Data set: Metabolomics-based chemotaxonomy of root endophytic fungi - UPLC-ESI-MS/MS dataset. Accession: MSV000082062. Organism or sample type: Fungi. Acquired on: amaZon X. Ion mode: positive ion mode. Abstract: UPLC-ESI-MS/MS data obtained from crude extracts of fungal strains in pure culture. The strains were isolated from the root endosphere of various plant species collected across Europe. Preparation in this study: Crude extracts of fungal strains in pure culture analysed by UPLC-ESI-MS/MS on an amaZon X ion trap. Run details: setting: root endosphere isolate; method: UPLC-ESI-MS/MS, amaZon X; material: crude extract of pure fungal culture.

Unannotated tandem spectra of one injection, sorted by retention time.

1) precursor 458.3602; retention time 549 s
184.1413 505
298.2661 1139
326.2859 318
341.1744 407
344.2649 9999
345.2485 2553
346.2762 690
348.2039 483
396.2839 387
398.3462 413
400.2759 737
412.3300 757
414.2459 421
438.3116 4118
439.3214 1626
440.2753 2062
441.2667 618
442.3303 358

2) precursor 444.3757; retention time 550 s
330.2216 702
331.1942 871
332.3367 594
335.1968 6601
354.1963 507
366.3390 967
367.3443 648
380.2732 2091
381.2073 666
382.4297 548
383.1973 926
384.2918 4038
385.3165 855
386.2200 1654
389.2339 712
394.2960 839
398.2708 7231
399.2589 1791
407.1962 1172
408.3694 831
409.1896 655
424.2644 1318
425.2655 5361
426.2812 9999
426.7725 694
427.2914 3230
428.2774 669
435.7032 803

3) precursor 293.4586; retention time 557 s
109.1264 2678
137.0485 9804
145.0452 723
147.1044 840
157.0961 565
159.1584 1155
163.0688 1434
165.0794 4536
169.0058 1026
173.0413 1483
179.1650 576
187.0875 933
191.0384 715
201.1391 902
205.1139 627
215.1819 888
218.1176 599
229.1762 976
239.0754 1490
241.2251 1027
257.2018 1365
258.1271 569
259.2238 558
264.2251 699
274.1270 988
275.1440 9999
275.9767 606
277.1512 832

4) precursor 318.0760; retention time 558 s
102.0799 410
106.0721 587
106.9863 334
120.1571 625
252.2678 347
264.1942 676
265.2994 485
270.1299 449
271.2424 312
281.3063 332
282.2202 4372
289.1540 563
298.2453 492
299.1518 1032
300.2530 9999
301.1933 1240
316.0916 305
316.3295 327

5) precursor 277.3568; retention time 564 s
121.1147 1736
123.1145 2074
133.1101 1044
135.1382 1333
147.0498 1412
149.1247 1658
153.0767 982
157.0613 1094
159.0915 696
161.1102 1384
163.1174 1255
171.1079 1963
175.1147 2871
177.0790 1066
185.1095 1510
189.1279 2722
193.1027 2169
195.0935 1714
203.0816 788
207.1212 6015
208.0969 920
217.1665 4780
221.1528 1864
231.1806 2780
241.1565 9442
242.1873 1528
259.1753 9999
260.1903 1354

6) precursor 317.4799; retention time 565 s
161.1130 1160
204.1156 6508
238.2731 3237
266.1307 3894
271.1099 659
272.8279 2932
289.0242 4570
295.8328 968
297.7705 3449
299.0859 9999

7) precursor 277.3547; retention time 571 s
119.1337 1131
121.1166 1500
133.1117 1328
135.0750 2707
145.0803 1005
147.0912 1741
149.1071 3047
159.0877 1399
161.1213 2342
163.0876 1599
171.1118 2771
175.1082 2807
177.1187 2367
179.1313 1096
185.1040 1470
189.1015 2939
193.0998 1983
195.0760 1198
203.1254 1128
207.0709 6015
217.1345 7216
221.0779 3034
231.1220 2531
235.1118 994
241.1502 9081
257.1785 1174
259.1774 9999
260.1387 976

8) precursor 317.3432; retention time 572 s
105.9826 4511
115.9904 1225
120.9950 1431
161.1111 1082
179.1779 1413
217.1027 1593
219.0497 2602
225.0845 983
226.1478 1517
243.2095 1102
244.8032 1148
255.2355 2866
256.2842 1783
269.1686 1360
275.0335 1221
276.7436 1618
279.1360 6567
280.1993 1997
281.2333 1434
282.2107 4108
289.1236 1722
292.9595 1165
297.1354 9999
297.3018 4614
299.0165 6542
300.0411 2715
300.2262 1926
314.9525 4577

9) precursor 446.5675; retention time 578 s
368.3308 880
382.3278 738
386.3088 393
400.3224 438
405.0517 311
410.3532 412
427.4008 641
428.3476 9999
429.3225 2534
430.3399 606
435.6943 704
436.2115 313
436.7027 454
437.1783 303
437.7391 7358
438.2103 2585
438.6866 847

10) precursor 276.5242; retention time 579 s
105.1260 3742
119.0823 4184
133.1042 5312
135.1679 2597
145.0551 3818
147.0616 6235
149.1437 3176
157.0518 3015
159.0998 9999
161.0510 5566
171.0753 3618
173.1416 6415
175.1163 5903
182.9813 2529
187.2139 4873
189.0761 2514
193.0540 4284
215.1835 3298
217.1399 5991
221.0339 3174
229.1001 4404
231.1506 4143
239.1637 9940
241.2153 6157
247.1791 2644
257.0958 7660
258.1527 3474
259.1442 9809

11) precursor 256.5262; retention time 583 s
108.9857 568
122.1367 427
130.1447 9999
148.0218 2452
156.0409 2810
156.9589 2184
159.1424 485
190.9908 2551
195.0790 754
206.9595 3508
211.0833 991
219.2365 400
236.8373 3430
238.1459 680

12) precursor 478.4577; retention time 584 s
337.2618 9999
338.2508 2384
339.2891 310
460.2169 1030

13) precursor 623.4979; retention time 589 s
361.0787 479
369.1074 4760
370.0409 425
405.0827 616
423.1483 9999
424.1786 2180
441.1339 1833
441.2752 692
477.2400 3650
478.0785 1138
478.4810 465
495.1972 4885
496.2642 537
507.1781 405
551.1597 7001
552.1979 1321
557.5844 315
569.1674 6850
570.1847 1142
571.3054 442
576.3250 444
604.2836 633
605.1786 471
606.1785 315
606.6791 436
614.3573 712

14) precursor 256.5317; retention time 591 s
109.0840 1188
121.0539 2661
135.0030 1606
149.0845 1867
158.0104 3642
159.0311 1277
169.1154 2230
186.0217 4196
187.0214 1306
191.9909 1617
192.9282 3515
203.9781 1310
207.0848 1196
210.7745 2724
211.2269 2291
213.0559 2966
219.1786 2304
232.1155 1228
235.8035 2971
237.1691 9999
238.1273 1687
239.2103 3103
242.1471 1465
254.7408 2291

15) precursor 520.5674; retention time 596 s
184.0374 2536
502.3026 9999
503.2685 3393
504.3262 853

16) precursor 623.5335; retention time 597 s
349.1305 2270
369.0911 1335
398.2884 778
423.1522 3838
469.0761 1088
477.3108 1318
495.2193 1326
541.2079 1617
551.1819 2270
552.1484 857
559.3018 9999
560.2980 2632
569.2057 3217
570.2510 1340
573.2747 1333
576.1864 797
578.2539 1449
586.2229 828
587.2648 916
588.2170 1443
588.4027 897
591.2845 3730
592.3459 1470
604.1030 1517
605.3223 2866
606.3964 8764
607.2536 881
613.3564 1022

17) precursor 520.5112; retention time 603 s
184.0347 3669
374.1155 319
404.2681 459
483.2597 609
484.2016 517
485.2884 834
491.0992 427
492.1293 369
498.2900 317
500.8570 369
501.3396 816
501.8298 620
502.2850 9999
503.2503 2695
504.1172 594
509.7434 322
510.2500 529

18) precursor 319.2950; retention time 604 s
153.0478 891
164.0779 9999
171.0209 1643
172.1350 382
199.1138 3393
218.9061 9062
219.9280 5209
239.1779 3340
275.8483 1924
276.7404 1832
297.8399 6108
299.1459 1097
301.0191 6806
301.3257 5048
301.9588 1505
302.3038 8451

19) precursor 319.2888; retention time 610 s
148.9901 1400
149.1825 1739
159.8658 1378
177.9281 1409
189.2404 1429
195.9593 2364
218.9827 6474
235.0790 2988
243.9299 3723
248.9230 2641
257.1156 3213
261.1157 1744
263.1096 3117
272.1583 2854
275.0530 1734
283.1112 2983
285.9909 2727
288.1781 1527
289.0254 4306
289.3445 1357
297.9597 1481
299.2654 4799
300.2559 5229
301.1607 9999
302.1735 8061
304.0840 1494
316.9569 2042

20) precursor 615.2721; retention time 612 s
315.1483 473
317.1750 2785
318.1818 905
319.2322 9999
320.2124 1484
337.1450 478
349.1594 492
380.0912 419
462.9520 588
472.1615 611
484.2084 1400
485.2668 604
488.1716 506
502.2585 967
503.2460 441
504.2800 464
578.2629 704
578.9973 598
582.2555 950
583.1773 890
586.2437 742
595.3036 2401
596.3432 2500
597.3077 1826
598.0262 846
598.3469 1677
605.2731 453
613.2554 452

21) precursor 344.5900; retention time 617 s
102.1115 4008
120.0718 8739
120.9304 359
196.0218 535
219.9593 442
282.1844 596
282.8970 466
298.2410 701
300.2815 9999
301.2786 1594

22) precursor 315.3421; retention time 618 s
109.0721 5781
116.9285 838
123.0193 2558
138.0530 1262
152.0840 1125
173.1463 794
184.1588 2942
200.9903 1233
203.1085 1742
232.0842 975
236.9279 1457
249.1780 1859
255.2096 897
268.1938 2176
269.1489 1691
270.0460 2602
273.9598 1443
277.1995 2583
279.1076 3186
282.3341 822
286.9904 1671
295.1124 9999
296.2838 3078
297.0248 7509
297.2059 1767
298.1414 1640
304.1155 1424
312.1155 1367

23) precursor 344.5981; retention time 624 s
102.0552 3222
103.1329 472
120.0971 9999
150.0531 546
231.0525 546
240.1665 1289
244.9094 891
251.1580 1003
261.1676 637
284.1156 606
286.3060 533
287.1467 668
298.2667 1437
299.0453 536
299.2523 1263
300.3276 5571
301.0499 800
301.2102 638
312.0218 488
319.7744 508
320.8969 588
321.7407 805
325.2549 811
326.2117 3134
326.6898 713
327.1988 881
328.2710 1448
339.1366 584

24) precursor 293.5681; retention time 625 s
135.0762 945
137.0487 4433
145.0531 570
147.0728 640
155.0385 1030
165.1355 4096
171.0573 544
173.0811 781
175.0719 545
177.1376 2190
185.9726 585
187.1089 951
201.1254 532
205.1523 495
213.1709 962
215.1115 1184
221.9904 540
229.1770 1255
236.9924 1193
239.2678 746
257.1333 2666
258.1556 909
264.9905 475
266.1470 537
274.1770 1737
275.1327 9999
277.1249 3640
277.2936 1053

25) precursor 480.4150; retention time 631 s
323.2991 798
324.3948 453
331.0924 361
337.0752 397
339.2849 9999
340.2985 1918
341.2831 381
348.1141 908
349.0945 323
399.9824 359
421.1615 421
422.8397 735
461.2146 542
461.8348 575
462.2087 4545
463.1767 1225
469.7248 499
470.2049 371
470.6940 476
471.3275 325
471.7076 509

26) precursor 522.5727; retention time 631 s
184.0198 9950
185.0439 668
315.2102 331
337.2075 370
442.2182 366
476.8021 533
479.2579 416
490.4905 306
504.2811 9999
505.3889 3371
506.3181 848
506.4916 435

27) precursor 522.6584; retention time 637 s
184.0562 2016
504.2914 9999
505.2953 2434
506.2552 438

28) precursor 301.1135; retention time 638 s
195.1153 1744
196.0527 2583
221.2716 1039
237.0856 1761
237.8667 839
238.1234 1855
239.1780 1308
244.2399 1047
245.0404 7704
246.0213 1130
255.0584 3542
256.2092 1106
258.1781 2315
263.1556 2285
275.9016 1014
279.0530 1157
281.1738 9999
281.9922 2280
282.2090 2556
283.0665 2189
283.9912 2573
284.9907 1662
297.1882 1916
298.9286 937

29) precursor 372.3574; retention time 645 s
116.1008 6987
117.0892 467
242.1160 391
268.2275 626
282.2641 4858
283.2776 1141
300.2577 9999
301.2709 1559
308.3062 469
315.1318 305
317.2591 531
326.3325 1080
327.3875 411
333.2119 374
336.2903 781
353.2665 2081
354.3204 5351
355.3004 1091

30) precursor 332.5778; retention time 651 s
240.2552 9999
241.2216 1382
296.3088 620
313.1868 466
314.2341 1092

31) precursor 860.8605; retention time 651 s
576.2916 481
697.4436 483
713.4464 404
715.4690 533
725.3254 327
731.5057 320
733.3975 703
773.4126 911
796.5530 786
797.4940 724
806.5340 832
812.5463 688
813.5849 359
814.4169 1150
814.6358 345
815.4906 1004
822.5235 410
823.5181 311
824.5098 4680
825.4796 1876
830.5894 669
831.6016 399
832.5148 1037
833.6270 684
840.4842 1889
841.4989 1235
842.5253 9999
843.5111 3657

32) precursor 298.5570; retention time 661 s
183.1669 1462
184.1465 754
241.0220 1410
252.1459 488
262.9905 372
268.2715 867
269.0214 986
270.2717 549
271.2718 1865
278.8980 617
279.1775 9999
282.1291 357

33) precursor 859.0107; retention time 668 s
576.2140 423
586.2843 312
713.4002 754
731.4062 1088
732.5185 311
794.5481 697
795.4261 336
812.5189 3003
813.5393 1540
822.4816 3000
823.4705 1323
830.5270 2639
831.5648 818
840.5039 9999
841.4769 4206
842.4935 368

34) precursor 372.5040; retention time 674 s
102.1353 740
118.1040 1073
120.0695 9032
121.0526 762
235.2918 1136
256.9700 590
268.2695 843
301.2719 406
317.1157 381
325.2736 536
326.3794 926
328.3292 9999
329.3129 2834
333.3343 323
353.1563 2130
353.3873 510
354.2711 1073
369.6780 603

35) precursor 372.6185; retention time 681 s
120.1231 9999
133.0531 1936
135.1367 1435
161.1540 2251
231.8366 3320
258.9283 1662
283.3513 2126
297.1797 1894
322.2031 3701
322.6790 2291
328.3583 7621
329.2079 2224
329.4098 1433
333.8342 1267
336.3344 1623
340.2821 1683
347.2093 1669
348.8004 2120
349.0912 1761
351.6781 1599
353.1812 5454
354.2096 4541
355.0184 1284
355.3683 1368
358.0532 1402
362.1866 2275
370.8416 1677
371.1022 3347

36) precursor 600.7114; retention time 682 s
177.0369 307
257.1810 376
301.1047 333
327.1211 371
415.2385 941
416.2473 315
465.2658 474
495.3489 413
539.3761 418
546.5765 853
547.5341 738
564.4369 1272
565.4852 667
566.3533 368
580.5978 395
581.3274 1000
581.5717 329
582.4377 2527
583.2975 9999
583.7721 613
584.3361 1689
590.7673 303
592.2838 983
592.8024 684
593.2898 415

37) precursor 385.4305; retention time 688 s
164.8994 2844
214.9448 4943
223.1781 2423
227.0526 3418
228.1152 3474
229.1467 6303
241.8970 3305
297.1115 2380
299.2722 3034
300.9594 2956
311.8344 5107
315.0535 4697
321.0842 2444
324.2268 9711
329.2019 2605
342.9295 6640
343.1837 7128
348.2077 5278
349.1472 6371
350.2421 3235
357.9494 2556
365.3355 9999
366.1329 8232
367.1742 8769
368.2171 4692
369.2098 2663
370.4282 2905
377.1178 2695

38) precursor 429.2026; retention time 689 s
165.0970 414
190.8741 624
203.1237 528
252.8969 409
271.1011 947
285.1526 1180
286.2731 500
290.9593 644
295.2034 555
298.1721 711
303.1729 878
305.1779 599
311.1948 1005
312.1124 613
353.0877 399
367.1283 3574
382.2840 2379
383.3635 1220
385.3414 577
391.1782 986
409.2671 7133
410.2766 9999
411.3033 9555
411.9057 692
412.3278 843
423.7094 415
424.6501 462
425.7098 436

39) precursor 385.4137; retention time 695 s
185.0905 3293
189.2416 2106
217.0547 3008
239.2094 2008
244.3062 2529
279.3410 2239
286.2883 2312
287.0699 3259
303.2773 2922
307.0293 3127
312.2698 4043
313.2662 1996
320.1619 2241
321.2743 3320
324.2584 2304
326.2193 4707
338.3968 3183
340.0652 4880
342.2717 2002
350.0732 2610
366.0707 5229
367.1994 2834
367.4168 2427
368.2129 9999
370.0158 2441
375.1471 2397
383.1387 4487
383.3902 2247

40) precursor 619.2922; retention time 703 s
437.1991 9999
445.2892 1362
572.2562 1473
573.1976 2447
578.3349 2539
578.8405 1317
581.4277 2221
585.2356 1512
586.8163 1632
587.3749 3493
588.7117 1401
594.2734 1210
599.2366 2973
599.6926 2412
600.3243 3620
600.7754 1452
601.2052 3645
602.3730 4743
602.5422 1256
603.2565 1662
606.3657 1677
607.8198 1709
608.3134 6074
608.8002 5214
609.2944 1501
609.7395 2291
610.1571 1489
610.3898 1766

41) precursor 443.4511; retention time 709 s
253.0875 344
261.0602 362
283.0898 1361
284.1931 477
299.1008 773
301.1295 5395
302.1226 961
317.1545 477
325.2528 328
337.1098 566
351.1484 457
355.2195 1252
379.2399 448
397.2590 3161
398.2644 1332
407.1800 1531
407.4456 372
408.2633 540
425.2469 9999
426.2555 2981

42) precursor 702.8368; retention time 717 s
220.9612 794
271.1239 627
309.1151 445
315.0228 507
353.1523 517
415.2215 367
421.2819 591
503.2537 2524
504.2729 302
641.0636 429
641.4055 960
642.2686 449
683.2704 434
683.5508 463
684.4824 507
684.8890 745
685.3818 9999
686.4328 2110

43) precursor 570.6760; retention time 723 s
271.1801 363
315.2088 954
371.1629 2445
372.1605 528
552.7947 331
553.3339 9999
554.3118 2993

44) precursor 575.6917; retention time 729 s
313.2297 1485
319.1442 1607
332.1043 2224
334.2093 2323
405.2378 1342
450.3059 1507
462.2341 3326
475.0914 1895
504.7211 1677
520.1784 2056
528.2103 1823
535.7793 1537
540.2407 9999
541.2365 1504
544.8047 1419
545.2205 1754
549.6471 1540
555.7424 2316
556.2677 2755
557.3198 3394
558.3722 6573
559.5128 2596
562.1476 1371
563.2942 1405
564.7211 3426
565.8640 2139
567.8822 2531
573.9720 2203

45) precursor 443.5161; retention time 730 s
183.1155 1168
191.2413 1308
227.1467 2602
228.0220 1909
232.8967 1833
243.0221 1897
292.1785 1888
299.0220 1526
316.1468 1291
324.1155 2510
334.2099 2103
339.2419 1963
341.1154 3071
356.8969 1407
362.1153 1189
383.2092 1462
385.3655 1108
393.1815 2724
398.2721 4240
406.3657 1495
407.1872 1849
408.1161 2243
420.5053 2656
423.1472 1579
424.3035 5419
425.1313 3686
426.2810 9999
427.3968 1507

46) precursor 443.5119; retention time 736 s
156.0585 1269
287.0649 1324
301.0883 1792
313.6791 2090
315.0342 1326
341.1782 1128
343.3575 1321
345.1809 1125
350.0217 1359
357.1165 1660
360.0536 1188
369.1169 1192
378.0221 1316
378.2151 1108
379.1701 1706
384.3873 2015
394.1738 1715
398.2014 2325
400.7736 1225
406.0240 1188
407.2657 2593
415.3130 1554
424.2328 8710
425.2839 9999
425.7804 1670
426.2805 5048
427.2917 3891
428.6527 1634

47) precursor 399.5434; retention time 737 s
120.0843 1053
143.1269 1187
227.9280 2551
235.2095 972
239.1159 1034
253.2957 1395
269.1245 1084
286.1156 973
299.2889 1177
300.0726 3601
307.9461 978
311.1360 2514
313.2625 1710
320.1783 1835
327.2609 1129
338.3521 1432
351.7814 1529
357.1231 9999
358.1973 1911
380.3635 1664
381.0289 1254
381.3014 8168
382.3852 1306
382.9089 1540
383.1330 1064
385.0322 1460
386.3286 1104
397.4292 1008

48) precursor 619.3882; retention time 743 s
601.2170 9999
602.2039 4897
603.1942 1262

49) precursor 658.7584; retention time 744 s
329.1092 901
330.1897 676
402.2637 770
403.0770 801
467.4899 679
515.3312 1056
576.6253 684
587.3246 601
594.3669 633
594.5626 635
596.4628 878
598.2794 925
604.4948 751
613.4590 871
622.4387 1701
624.4066 1716
624.6014 605
634.9960 701
639.4598 3227
640.4821 9999
641.3087 3867
641.5542 920
642.4921 2656
648.3074 1518
648.8380 1005
649.3642 1036
650.8704 663
651.3499 735

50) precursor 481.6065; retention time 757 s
337.0699 303
355.1880 9999
356.2175 2430
453.3246 1318
463.1890 821
464.3472 569

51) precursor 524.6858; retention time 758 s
241.0556 584
313.2601 7831
314.2751 2522
331.2558 503
357.7425 541
358.2228 410
358.7259 447
359.1797 9999
359.6853 3628
360.1837 3657
360.7119 917
361.1581 853
387.1407 797
461.1487 337
479.2356 554
480.2372 431
481.1255 466
482.1741 444
